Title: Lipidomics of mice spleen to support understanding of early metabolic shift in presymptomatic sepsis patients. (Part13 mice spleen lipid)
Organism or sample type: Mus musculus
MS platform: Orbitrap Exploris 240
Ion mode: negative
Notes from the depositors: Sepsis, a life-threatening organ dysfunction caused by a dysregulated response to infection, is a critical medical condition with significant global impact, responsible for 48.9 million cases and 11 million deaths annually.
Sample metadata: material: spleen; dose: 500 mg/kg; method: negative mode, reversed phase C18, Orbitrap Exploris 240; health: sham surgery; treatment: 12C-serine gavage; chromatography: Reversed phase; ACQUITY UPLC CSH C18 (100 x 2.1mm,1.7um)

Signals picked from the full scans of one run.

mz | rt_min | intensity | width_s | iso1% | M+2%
568.362 | 1.92 | 2.8e6 | 5 | 32 | 7
659.999 | 2.01 | 7.5e6 | 7 | 55 | 90
1124.187 | 2.01 | 3.7e6 | 4 | 104 | 101
1162.162 | 2.01 | 3.1e6 | 5 | 73 | 52
202.079 | 2.01 | 2.7e6 | 5 | 16 | -
1160.164 | 2.01 | 2.4e6 | 4 | 106 | -
697.973 | 2.01 | 1.3e6 | 5 | 48 | 44
651.104 | 2.02 | 2.9e7 | 5 | 51 | 37
239.060 | 2.02 | 1.3e7 | 4 | - | -
670.028 | 2.02 | 8.6e6 | 6 | 53 | 67
223.028 | 2.02 | 7.7e6 | 4 | - | -
313.078 | 2.02 | 5.2e6 | 4 | 24 | 12
680.057 | 2.02 | 4.3e6 | 6 | 54 | 35
663.994 | 2.02 | 2.9e6 | 6 | 41 | 17
581.140 | 2.02 | 2.2e6 | 4 | 43 | 35
480.309 | 2.02 | 1.9e6 | 5 | 27 | -
1141.239 | 2.02 | 1.9e6 | 4 | 98 | 103
571.111 | 2.02 | 1.8e6 | 5 | 41 | 59
240.058 | 2.02 | 1.7e6 | 4 | 8 | -
241.056 | 2.02 | 1.3e6 | 4 | - | -
720.011 | 2.02 | 9.6e5 | 6 | 57 | 74
224.027 | 2.02 | 8.7e5 | 5 | 16 | -
454.134 | 2.14 | 4.1e6 | 3 | 23 | 60
490.111 | 2.14 | 2.2e6 | 3 | 23 | 90
667.533 | 2.17 | 1.9e7 | 4 | 40 | 9
666.536 | 2.17 | 4.4e6 | 4 | - | -
304.914 | 2.17 | 1.5e6 | 32 | - | -
311.169 | 2.17 | 1.4e6 | 5 | 19 | 5
325.184 | 2.17 | 1.4e6 | 5 | 22 | 5
421.226 | 2.18 | 9.2e5 | 5 | 24 | -
445.238 | 2.20 | 3.5e6 | 7 | - | -
206.973 | 2.21 | 2.9e6 | 18 | 5 | 2
567.088 | 2.22 | 1.1e7 | 3 | 49 | 32
521.082 | 2.22 | 3.4e6 | 3 | 47 | 28
454.134 | 2.24 | 4.2e6 | 5 | 21 | 63
490.111 | 2.24 | 2.1e6 | 5 | 23 | 98
671.099 | 2.26 | 1.7e6 | 3 | 54 | 42
461.116 | 2.36 | 5.8e7 | 5 | 40 | 25
507.121 | 2.36 | 2.7e7 | 5 | 41 | 24
577.085 | 2.36 | 2.2e7 | 5 | 41 | 27
585.981 | 2.36 | 1.1e7 | 5 | 43 | 86
596.009 | 2.36 | 9.4e6 | 5 | 43 | 60
497.092 | 2.36 | 8.0e6 | 5 | 43 | 61
589.975 | 2.36 | 3.3e6 | 5 | 36 | 18
202.079 | 2.36 | 3.2e6 | 4 | 12 | -
575.109 | 2.36 | 2.6e6 | 5 | 44 | -
976.150 | 2.36 | 1.8e6 | 4 | 86 | 77
924.239 | 2.36 | 1.3e6 | 3 | 81 | 54
923.238 | 2.36 | 1.3e6 | 4 | - | -
465.110 | 2.36 | 1.2e6 | 4 | 26 | -
203.087 | 2.36 | 1.1e6 | 4 | - | -
549.090 | 2.36 | 1.1e6 | 5 | 41 | 65
501.087 | 2.36 | 9.5e5 | 5 | 28 | -
606.038 | 2.37 | 2.2e6 | 5 | 48 | 27
623.090 | 2.42 | 2.6e6 | 4 | 48 | 30
631.986 | 2.42 | 1.3e6 | 4 | 45 | 88
642.015 | 2.42 | 1.0e6 | 4 | 41 | 51
734.018 | 2.91 | 6.5e6 | 8 | 57 | 99
746.045 | 2.91 | 4.9e6 | 8 | 49 | 28
738.013 | 2.91 | 2.9e6 | 8 | - | -
771.992 | 2.91 | 1.1e6 | 7 | 56 | -
1272.225 | 2.92 | 2.9e6 | 5 | 118 | -
202.079 | 2.92 | 2.7e6 | 5 | 13 | -
1308.202 | 2.92 | 1.8e6 | 6 | 118 | -
203.087 | 2.92 | 9.3e5 | 5 | - | -
313.078 | 2.93 | 2.6e7 | 5 | 23 | 13
725.122 | 2.93 | 2.3e7 | 6 | 61 | 44
655.159 | 2.93 | 1.2e7 | 5 | 60 | 43
744.047 | 2.93 | 5.9e6 | 8 | - | -
239.060 | 2.93 | 4.3e6 | 5 | - | -
754.076 | 2.93 | 3.4e6 | 7 | 59 | 39
1310.201 | 2.93 | 2.8e6 | 6 | 84 | 60
223.028 | 2.93 | 2.3e6 | 5 | - | -
297.047 | 2.93 | 2.2e6 | 4 | - | -
387.097 | 2.93 | 2.0e6 | 5 | 34 | 17
1289.277 | 2.93 | 1.5e6 | 5 | 121 | -
681.156 | 2.93 | 9.5e5 | 5 | - | -
645.130 | 2.94 | 3.3e6 | 5 | 58 | 74
739.013 | 2.95 | 1.3e6 | 7 | 46 | -
745.047 | 2.96 | 3.7e6 | 8 | - | -
482.166 | 3.01 | 2.9e6 | 5 | 24 | 64
492.194 | 3.01 | 1.1e6 | 5 | 24 | 30
518.142 | 3.01 | 9.1e5 | 4 | 22 | 86
595.101 | 3.03 | 1.6e6 | 3 | 50 | 38
206.973 | 3.10 | 2.1e6 | 46 | - | -
482.166 | 3.11 | 3.9e6 | 3 | 24 | 59
518.142 | 3.11 | 2.9e6 | 3 | 22 | 87
339.200 | 3.15 | 1.1e6 | 5 | 22 | 5
723.595 | 3.16 | 1.8e7 | 4 | 44 | 12
722.598 | 3.16 | 4.4e6 | 4 | - | -
393.277 | 3.16 | 2.4e6 | 3 | 22 | 28
325.184 | 3.16 | 2.1e6 | 4 | 18 | 4
311.169 | 3.16 | 2.0e6 | 4 | 19 | 5
421.226 | 3.16 | 1.3e6 | 5 | 25 | -
671.099 | 3.18 | 1.5e6 | 4 | 55 | 44
582.141 | 3.18 | 9.3e5 | 9 | - | -
473.270 | 3.19 | 2.3e6 | 7 | - | -
641.107 | 3.19 | 2.0e6 | 4 | 51 | 40
482.166 | 3.20 | 3.6e6 | 3 | 26 | 64
518.142 | 3.21 | 2.4e6 | 4 | 25 | 92
521.082 | 3.24 | 5.9e6 | 4 | 46 | 27
725.125 | 3.24 | 2.6e6 | 4 | 67 | 45
611.133 | 3.24 | 1.9e6 | 4 | 61 | 43
647.109 | 3.24 | 1.9e6 | 3 | 55 | 57
581.140 | 3.24 | 1.8e6 | 8 | - | -
700.020 | 3.24 | 1.2e6 | 4 | 54 | 68
681.096 | 3.26 | 9.1e5 | 3 | 57 | 48
445.084 | 3.27 | 2.4e7 | 4 | 40 | 24
651.103 | 3.27 | 1.1e7 | 4 | 51 | 35
680.057 | 3.27 | 3.8e6 | 4 | 61 | 39
571.111 | 3.27 | 3.0e6 | 4 | 48 | 66
535.135 | 3.27 | 2.2e6 | 4 | 49 | 36
202.079 | 3.27 | 1.6e6 | 5 | 10 | -
670.028 | 3.28 | 1.0e7 | 3 | 54 | 65
659.999 | 3.28 | 4.6e6 | 3 | 47 | 101
663.995 | 3.28 | 1.5e6 | 3 | 35 | 16
521.082 | 3.46 | 1.0e7 | 3 | 47 | 32
746.025 | 3.46 | 5.6e6 | 4 | 56 | 69
725.125 | 3.46 | 4.8e6 | 4 | 56 | -
735.996 | 3.46 | 4.2e6 | 4 | 59 | 97
611.133 | 3.46 | 3.0e6 | 3 | 49 | 37
756.054 | 3.46 | 2.1e6 | 4 | 63 | 45
739.992 | 3.46 | 1.7e6 | 4 | 45 | 21
647.109 | 3.46 | 1.6e6 | 4 | 55 | 73
674.128 | 3.46 | 1.3e6 | 4 | 51 | 37
202.079 | 3.46 | 1.3e6 | 3 | 9 | -
727.098 | 3.47 | 5.8e6 | 4 | 62 | 49
820.063 | 3.72 | 4.0e6 | 7 | 53 | 32
812.032 | 3.72 | 2.7e6 | 8 | 48 | 26
808.037 | 3.73 | 5.3e6 | 8 | 67 | -
819.066 | 3.73 | 3.3e6 | 7 | - | -
387.097 | 3.74 | 1.2e7 | 3 | 30 | 17
719.149 | 3.74 | 6.8e6 | 4 | 59 | 87
223.028 | 3.74 | 6.8e6 | 3 | - | -
202.079 | 3.74 | 3.1e6 | 5 | 11 | -
828.094 | 3.74 | 2.7e6 | 5 | 59 | 54
297.047 | 3.74 | 2.3e6 | 3 | 22 | 12
240.059 | 3.74 | 2.1e6 | 3 | 11 | 7
755.174 | 3.74 | 1.9e6 | 4 | 70 | 44
241.056 | 3.74 | 1.8e6 | 3 | - | -
1456.240 | 3.74 | 1.5e6 | 5 | 119 | -
224.027 | 3.74 | 9.3e5 | 3 | - | -
729.177 | 3.75 | 4.5e7 | 3 | 67 | 54
313.078 | 3.75 | 2.4e7 | 3 | 22 | 14
239.060 | 3.75 | 1.7e7 | 3 | - | -
799.141 | 3.75 | 1.5e7 | 6 | 68 | 52
1458.239 | 3.75 | 2.9e6 | 4 | 69 | 61
1420.264 | 3.75 | 2.0e6 | 5 | 120 | -
1438.316 | 3.75 | 1.8e6 | 5 | 117 | 80
1437.315 | 3.75 | 1.2e6 | 4 | - | -
203.087 | 3.75 | 1.0e6 | 5 | - | -
818.065 | 3.78 | 4.9e6 | 7 | - | -
519.103 | 3.78 | 3.9e6 | 5 | 52 | 33
810.034 | 3.79 | 5.9e6 | 8 | 58 | -
846.011 | 3.79 | 9.6e5 | 8 | 61 | 60
725.121 | 3.80 | 1.1e6 | 5 | 60 | 43
744.047 | 3.81 | 9.4e5 | 5 | 68 | 76
206.973 | 3.93 | 1.9e6 | 56 | 4 | -
444.106 | 4.03 | 1.3e6 | 5 | 21 | 99
595.101 | 4.04 | 7.1e6 | 4 | 56 | 39
817.502 | 4.06 | 1.2e6 | 5 | 48 | 15
799.142 | 4.12 | 1.2e6 | 8 | 75 | 55
818.065 | 4.12 | 1.0e6 | 5 | 65 | 79
758.080 | 4.15 | 9.8e5 | 4 | 51 | 64
739.156 | 4.16 | 2.0e6 | 4 | 57 | 39
748.052 | 4.16 | 1.5e6 | 4 | 55 | 97
793.502 | 4.28 | 1.6e6 | 5 | 49 | 15
916.006 | 4.38 | 1.3e6 | 7 | 63 | 55
914.009 | 4.40 | 1.2e6 | 7 | 73 | -
905.113 | 4.40 | 9.1e5 | 7 | 76 | -
743.139 | 4.41 | 4.3e6 | 7 | 71 | 55
769.502 | 4.43 | 1.7e6 | 5 | 51 | 14
671.099 | 4.43 | 1.5e6 | 9 | 56 | 49
202.079 | 4.43 | 8.7e5 | 10 | 14 | -
755.096 | 4.45 | 6.0e6 | 5 | 59 | 45
763.992 | 4.45 | 4.4e6 | 5 | 60 | 98
774.021 | 4.45 | 2.8e6 | 5 | 65 | 81
767.988 | 4.45 | 1.8e6 | 5 | 42 | 24
755.961 | 4.45 | 1.3e6 | 5 | 56 | 61
727.101 | 4.45 | 1.0e6 | 5 | 55 | 52
753.964 | 4.45 | 1.0e6 | 5 | 52 | -
564.344 | 4.50 | 1.0e6 | 5 | 41 | 8
886.051 | 4.73 | 3.2e6 | 9 | - | -
202.079 | 4.75 | 4.9e6 | 5 | 9 | -
902.113 | 4.75 | 2.1e6 | 8 | - | -
203.087 | 4.75 | 1.9e6 | 3 | - | -
793.168 | 4.76 | 7.2e6 | 5 | 72 | 88
803.196 | 4.77 | 5.6e7 | 5 | 70 | 58
239.060 | 4.77 | 4.2e7 | 5 | - | -
223.028 | 4.77 | 1.6e7 | 5 | - | -
313.078 | 4.77 | 7.5e6 | 4 | 24 | 13
240.059 | 4.77 | 5.6e6 | 4 | 9 | 7
387.097 | 4.77 | 5.2e6 | 5 | 30 | 18
241.056 | 4.77 | 4.7e6 | 4 | - | -
820.186 | 4.77 | 1.8e6 | 5 | 72 | 54
224.027 | 4.77 | 1.8e6 | 5 | 15 | -
829.193 | 4.77 | 1.5e6 | 5 | 85 | 71
225.025 | 4.77 | 1.4e6 | 5 | - | -
873.159 | 4.78 | 1.2e7 | 8 | 73 | 63
903.115 | 4.78 | 1.6e6 | 7 | - | -
